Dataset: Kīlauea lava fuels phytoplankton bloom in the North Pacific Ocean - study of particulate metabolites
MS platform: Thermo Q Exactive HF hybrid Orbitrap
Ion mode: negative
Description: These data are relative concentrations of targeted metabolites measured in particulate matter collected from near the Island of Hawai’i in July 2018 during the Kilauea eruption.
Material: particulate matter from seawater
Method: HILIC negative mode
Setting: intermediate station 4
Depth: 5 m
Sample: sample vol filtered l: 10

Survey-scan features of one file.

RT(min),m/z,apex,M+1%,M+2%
12.89,112.998,8.3e4,-,-
12.91,92.927,1.9e5,-,-
12.91,60.967,1.6e5,-,-
12.93,60.957,1.5e5,-,-
12.93,227.782,1.1e5,-,-
12.93,149.962,7.6e4,-,-
12.93,332.860,6.2e4,-,-
12.93,138.859,6.1e4,-,-
12.93,134.981,5.7e4,-,-
12.94,215.781,1.0e5,-,-
12.94,195.811,8.4e4,-,-
12.94,138.875,6.1e4,-,-
12.94,283.880,6.0e4,-,-
12.96,113.023,4.8e4,-,-
12.97,61.036,1.6e5,-,-
12.97,152.035,9.1e4,-,-
12.97,206.921,6.1e4,-,-
12.97,233.155,5.8e4,-,-
12.99,61.027,1.4e5,-,-
12.99,60.974,1.0e5,-,-
12.99,182.905,9.3e4,-,-
12.99,176.956,7.1e4,-,-
13.01,132.983,2.0e5,-,-
13.01,133.017,9.7e4,-,-
13.02,75.993,1.5e5,-,-
13.02,107.035,1.1e5,-,-
13.02,98.024,7.4e4,-,-
13.05,166.927,1.9e5,-,-
13.05,172.976,6.9e4,-,-
13.05,222.915,6.3e4,-,-
13.07,120.037,1.4e5,-,-
13.07,102.027,1.3e5,-,-
13.07,171.006,5.8e4,-,-
13.07,199.805,5.7e4,-,-
13.08,129.018,8.7e4,-,-
13.10,73.028,2.8e5,-,-
13.10,99.008,5.7e4,-,-
13.12,72.992,8.0e4,-,-
13.12,168.925,6.4e4,-,-
13.13,213.074,2.3e5,-,-
13.13,140.965,8.8e4,-,-
13.13,240.896,7.4e4,-,-
13.13,94.029,6.9e4,-,-
13.13,113.023,4.7e4,-,-
13.15,606.076,1.1e5,-,-
13.15,129.055,9.9e4,-,-
13.15,233.155,5.4e4,-,-
13.17,323.029,2.1e5,-,-
13.17,227.781,9.6e4,-,-
13.17,117.928,7.6e4,-,-
13.17,148.112,6.4e4,-,-
13.17,149.962,6.3e4,-,-
13.18,421.076,1.3e5,-,-
13.18,228.070,8.9e4,-,-
13.18,239.140,6.1e4,-,-
13.20,138.019,1.5e5,-,-
13.21,61.003,2.2e5,-,-
13.21,190.975,7.3e4,-,-
13.21,503.163,7.2e4,-,-
13.21,111.019,7.0e4,-,-
13.23,214.080,2.6e5,-,-
13.23,539.140,7.4e4,-,-
13.26,145.013,3.7e5,-,-
13.26,276.989,2.5e5,-,-
13.28,102.988,1.1e5,-,-
13.28,227.786,1.1e5,-,-
13.28,167.997,1.1e5,-,-
13.28,114.901,8.4e4,-,-
13.28,214.833,7.3e4,-,-
13.28,98.024,6.7e4,-,-
13.28,332.860,6.4e4,-,-
13.29,101.023,2.9e5,-,-
13.29,195.811,9.4e4,-,-
13.29,205.035,8.4e4,-,-
13.31,215.033,3.0e5,-,-
13.31,141.001,1.5e5,-,-
13.31,258.983,1.0e5,-,-
13.31,211.282,6.8e4,-,-
13.32,179.056,3.4e5,-,-
13.32,87.008,1.1e5,-,-
13.32,217.030,1.0e5,-,-
13.32,88.003,9.4e4,-,-
13.34,161.045,1.6e5,-,-
13.34,260.981,8.7e4,-,-
13.34,94.956,7.0e4,-,-
13.39,60.957,1.6e5,-,-
13.39,149.962,7.7e4,-,-
13.39,221.801,4.9e4,-,-
13.40,199.170,7.9e4,-,-
13.42,227.782,1.0e5,-,-
13.43,114.935,3.0e5,-,-
13.43,127.896,2.0e5,-,-
13.43,134.960,5.1e4,-,-
13.43,172.976,3.8e4,-,-
13.45,290.867,6.9e4,-,-
13.47,61.114,3.3e5,-,-
13.47,60.870,3.1e5,-,-
13.47,84.008,8.2e4,-,-
13.47,64.000,6.6e4,-,-
13.50,272.925,1.1e5,-,-
